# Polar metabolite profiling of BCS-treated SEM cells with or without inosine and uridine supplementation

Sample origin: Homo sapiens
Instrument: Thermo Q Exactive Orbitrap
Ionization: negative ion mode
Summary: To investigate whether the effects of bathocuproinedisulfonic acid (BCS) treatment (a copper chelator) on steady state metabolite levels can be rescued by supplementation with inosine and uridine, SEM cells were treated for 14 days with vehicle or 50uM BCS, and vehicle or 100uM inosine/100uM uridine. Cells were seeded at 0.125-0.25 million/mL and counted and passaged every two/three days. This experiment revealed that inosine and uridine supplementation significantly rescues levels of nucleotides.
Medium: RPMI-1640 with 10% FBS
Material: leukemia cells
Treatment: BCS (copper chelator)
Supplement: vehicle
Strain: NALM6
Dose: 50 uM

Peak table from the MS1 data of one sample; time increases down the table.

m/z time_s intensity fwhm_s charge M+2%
231.993 926 2.7e4 13 - -
237.004 926 2.6e4 12 - -
336.869 926 2.5e4 13 - -
175.034 927 5.6e4 110 - -
241.036 927 4.9e4 59 - -
389.048 927 4.0e4 16 - -
185.010 927 3.9e4 13 - -
272.991 927 2.9e4 10 - -
94.984 927 2.9e4 11 - -
80.965 928 6.5e5 13 - -
394.986 928 6.7e4 7 - -
288.975 928 3.9e4 87 - -
217.036 928 3.4e4 25 - -
260.873 928 3.0e4 8 - -
135.047 928 2.9e4 13 - -
96.960 929 7.3e5 81 - -
89.024 929 6.3e5 5 1 -
245.954 929 1.1e5 23 - -
257.925 929 5.5e4 212 - -
259.921 929 4.0e4 161 - -
333.010 929 3.9e4 30 - -
261.025 929 3.3e4 17 - -
206.031 929 3.2e4 13 - -
391.982 929 3.1e4 24 - -
129.021 931 1.5e6 13 - -
359.026 931 7.9e4 19 - -
220.937 931 5.4e4 186 - -
408.003 931 4.1e4 19 - -
444.948 932 3.8e5 24 1 -
288.950 932 7.2e4 99 - -
549.932 932 6.1e4 20 - -
390.474 932 5.8e4 28 - -
428.933 932 4.0e4 76 - -
219.042 932 3.8e4 51 - -
487.200 932 3.3e4 16 - -
358.881 932 2.8e4 24 - -
138.003 933 8.2e4 25 - -
175.018 933 4.9e4 17 - -
293.997 933 2.5e4 32 - -
450.949 934 3.7e4 28 - -
352.014 934 3.1e4 25 - -
233.925 934 3.1e4 19 - -
124.989 934 3.0e4 24 - -
155.011 934 2.7e4 10 - -
108.023 934 2.6e4 35 - -
297.883 934 2.5e4 8 - -
137.045 935 3.6e4 37 - -
151.995 935 2.7e4 13 - -
128.037 937 1.1e6 6 - -
389.475 937 2.9e5 29 2 -
265.148 937 4.8e4 146 - -
259.977 937 3.7e4 25 - -
328.031 937 3.1e4 13 - -
187.062 937 3.0e4 48 - -
275.041 937 2.7e4 22 - -
205.000 937 2.6e4 12 - -
213.187 937 2.5e4 14 - -
80.965 938 6.9e5 14 - -
247.987 938 6.1e4 31 - -
175.020 938 4.1e4 25 - -
401.036 938 3.0e4 25 - -
201.005 938 2.5e4 16 - -
112.990 939 2.3e5 18 - -
779.962 939 2.2e5 30 1 26
245.972 939 2.2e5 86 - -
790.941 939 6.9e4 40 - -
314.006 939 3.6e4 45 - -
135.946 939 3.0e4 100 - -
171.001 939 2.7e4 12 - -
215.020 939 2.6e4 8 - -
372.971 940 1.5e5 65 1 -
175.018 940 5.1e4 54 - -
468.959 940 3.8e4 83 - -
185.970 940 3.4e4 40 - -
291.953 940 3.3e4 55 - -
427.958 940 3.2e4 19 - -
174.014 940 2.9e4 7 - -
123.021 940 2.7e4 47 - -
259.046 941 2.8e4 19 - -
157.052 941 2.7e4 30 - -
178.052 941 2.6e4 13 - -
174.948 941 2.5e4 18 - -
277.943 943 2.5e5 119 - -
320.896 943 5.1e4 172 - -
184.962 943 4.3e4 35 - -
301.020 943 3.2e4 12 - -
337.042 943 3.1e4 28 - -
339.057 943 3.1e4 41 - -
354.878 943 2.8e4 27 - -
312.894 944 3.1e4 73 - -
176.934 944 2.8e4 12 - -
132.032 944 2.7e4 10 - -
139.011 944 2.6e4 18 - -
104.036 944 2.5e4 25 - -
485.134 945 3.7e4 89 - -
293.997 945 2.8e4 37 - -
127.053 945 2.8e4 41 - -
128.037 946 1.1e6 12 - -
570.998 946 1.4e5 83 1 -
586.993 946 3.5e4 62 - -
